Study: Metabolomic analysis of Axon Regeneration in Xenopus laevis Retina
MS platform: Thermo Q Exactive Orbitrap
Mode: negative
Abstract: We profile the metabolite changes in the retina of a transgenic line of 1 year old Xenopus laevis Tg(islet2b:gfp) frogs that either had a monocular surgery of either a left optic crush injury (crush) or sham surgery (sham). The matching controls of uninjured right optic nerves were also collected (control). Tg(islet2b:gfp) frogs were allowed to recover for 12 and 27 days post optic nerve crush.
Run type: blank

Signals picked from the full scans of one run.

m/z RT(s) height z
156.8766 865 6.8e3 -
173.0934 865 5.4e3 -
420.6023 865 4.5e3 -
305.9631 865 4.3e3 -
330.9637 865 3.9e3 -
121.9119 865 3.7e3 -
112.9815 865 3.4e3 -
180.9886 865 3.1e3 -
240.9813 865 2.9e3 -
239.7601 865 2.6e3 -
243.7550 865 2.2e3 -
243.0094 865 2.0e3 -
136.8906 867 5.8e4 -
150.8885 867 4.9e4 -
68.9944 867 2.6e4 -
152.8854 867 1.5e4 -
137.8907 867 8.1e3 -
245.9840 867 2.9e3 -
112.9724 867 2.0e3 -
159.8686 872 8.9e4 -
172.9933 872 4.4e4 -
172.0827 872 4.3e4 -
180.8755 872 2.6e4 -
195.8150 872 2.2e4 -
182.8737 872 1.2e4 -
164.8383 872 9.5e3 -
231.9834 872 6.5e3 -
280.9523 872 5.0e3 -
181.8381 872 4.6e3 -
364.0531 872 4.6e3 -
161.8644 872 4.4e3 -
447.6725 872 4.2e3 -
247.9950 872 4.1e3 -
181.9863 872 4.0e3 -
202.8474 872 3.9e3 -
255.0085 872 3.8e3 -
206.8398 872 3.5e3 -
230.8429 872 3.2e3 -
225.8461 872 3.1e3 -
144.8939 872 3.0e3 -
200.9973 872 2.8e3 -
367.0195 872 2.6e3 -
172.0910 874 5.9e4 -
172.0902 874 3.6e4 -
68.9944 874 3.2e4 -
197.8025 874 2.5e4 -
195.8058 874 2.2e4 -
172.0788 874 7.4e3 -
164.8988 874 5.1e3 -
314.9710 874 3.5e3 -
251.1149 874 3.4e3 -
388.0294 874 2.8e3 -
213.9820 874 2.8e3 -
921.0911 874 2.5e3 -
218.9648 874 2.3e3 -
302.0282 874 2.3e3 -
615.0445 874 2.1e3 -
172.0831 875 5.8e4 -
197.8008 875 1.2e4 -
185.8446 875 6.5e3 -
417.6439 875 6.4e3 -
199.7981 875 6.2e3 -
186.9816 875 5.5e3 -
178.8146 875 5.2e3 -
275.8242 875 5.2e3 -
318.0871 875 4.9e3 -
197.7797 875 4.8e3 -
288.0880 875 4.7e3 -
435.6916 875 4.6e3 -
243.8203 875 4.6e3 -
286.9759 875 4.3e3 -
166.8342 875 4.2e3 -
330.9823 875 3.8e3 -
116.9713 875 3.7e3 -
223.0832 875 3.7e3 -
353.0760 875 3.6e3 -
220.0989 875 3.5e3 -
715.0384 875 3.4e3 -
259.0199 875 3.0e3 -
330.0920 875 3.0e3 -
579.0632 875 2.8e3 -
159.8658 878 4.6e3 -
197.8349 880 3.4e3 -
195.8382 880 2.8e3 -
114.9350 882 2.0e4 -
465.7187 882 5.3e3 -
156.8727 882 5.0e3 -
233.0065 882 4.0e3 -
467.0133 882 3.2e3 -
943.0559 882 3.1e3 -
223.0195 885 3.7e3 -
188.9973 885 3.4e3 -
150.8885 887 3.7e4 -
173.0848 890 5.3e4 -
